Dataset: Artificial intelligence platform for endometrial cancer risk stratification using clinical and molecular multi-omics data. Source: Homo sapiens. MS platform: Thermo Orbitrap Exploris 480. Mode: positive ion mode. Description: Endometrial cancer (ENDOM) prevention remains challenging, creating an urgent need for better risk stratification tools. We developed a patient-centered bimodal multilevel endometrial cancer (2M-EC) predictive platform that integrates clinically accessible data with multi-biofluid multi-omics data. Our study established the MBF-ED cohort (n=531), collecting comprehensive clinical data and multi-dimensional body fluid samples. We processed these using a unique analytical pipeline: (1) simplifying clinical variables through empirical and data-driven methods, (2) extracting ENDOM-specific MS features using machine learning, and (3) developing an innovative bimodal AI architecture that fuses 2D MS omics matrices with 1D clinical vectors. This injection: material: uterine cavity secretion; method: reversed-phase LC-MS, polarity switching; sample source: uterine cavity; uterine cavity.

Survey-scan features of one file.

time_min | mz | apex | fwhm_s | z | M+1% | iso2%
5.98 | 228.150 | 5.9e5 | 3 | - | - | -
5.98 | 145.133 | 5.4e5 | 47 | - | - | -
5.99 | 227.125 | 7.5e5 | 3 | - | - | -
5.99 | 233.105 | 6.4e5 | 3 | - | - | -
6.00 | 665.245 | 1.5e6 | 5 | 1 | 39 | -
6.00 | 687.227 | 7.8e5 | 4 | - | - | -
6.01 | 74.060 | 8.8e6 | 19 | - | - | -
6.01 | 212.165 | 6.2e6 | 3 | 1 | 16 | -
6.01 | 252.157 | 5.4e6 | 3 | 1 | 12 | -
6.01 | 249.254 | 1.5e6 | 35 | - | - | -
6.01 | 184.170 | 1.1e6 | 3 | - | - | -
6.01 | 230.175 | 8.5e5 | 3 | - | - | -
6.01 | 263.270 | 6.9e5 | 32 | - | - | -
6.02 | 204.102 | 5.0e6 | 3 | 1 | 16 | -
6.02 | 352.246 | 5.4e5 | 5 | - | - | -
6.03 | 95.086 | 7.1e5 | 5 | - | - | -
6.04 | 263.173 | 6.5e6 | 4 | 1 | 14 | -
6.04 | 241.191 | 5.1e6 | 4 | 1 | 13 | -
6.04 | 214.180 | 1.3e6 | 4 | - | - | -
6.04 | 631.240 | 6.6e5 | 4 | - | - | -
6.04 | 1077.388 | 5.8e5 | 3 | - | - | -
6.05 | 235.238 | 1.5e6 | 22 | - | - | -
6.08 | 216.196 | 4.4e6 | 5 | - | - | -
6.08 | 238.178 | 3.6e6 | 4 | - | - | -
6.09 | 335.200 | 4.8e6 | 4 | - | - | -
6.09 | 599.250 | 2.8e6 | 5 | - | - | -
6.09 | 104.992 | 1.9e6 | 214 | - | - | -
6.10 | 398.374 | 9.7e6 | 5 | 1 | 18 | -
6.10 | 166.159 | 9.6e6 | 3 | - | - | -
6.10 | 77.818 | 4.4e6 | 3 | - | - | -
6.10 | 71.502 | 3.5e6 | 4 | - | - | -
6.10 | 412.353 | 2.5e6 | 4 | - | - | -
6.10 | 442.400 | 1.9e6 | 5 | - | - | -
6.10 | 166.086 | 1.3e6 | 7 | - | - | -
6.11 | 428.384 | 4.4e6 | 5 | - | - | -
6.11 | 77.816 | 2.6e6 | 5 | - | - | -
6.11 | 409.237 | 2.4e6 | 3 | - | - | -
6.14 | 84.081 | 2.9e6 | 182 | - | - | -
6.14 | 99.512 | 8.3e5 | 11 | - | - | -
6.15 | 98.975 | 1.5e6 | 14 | - | - | -
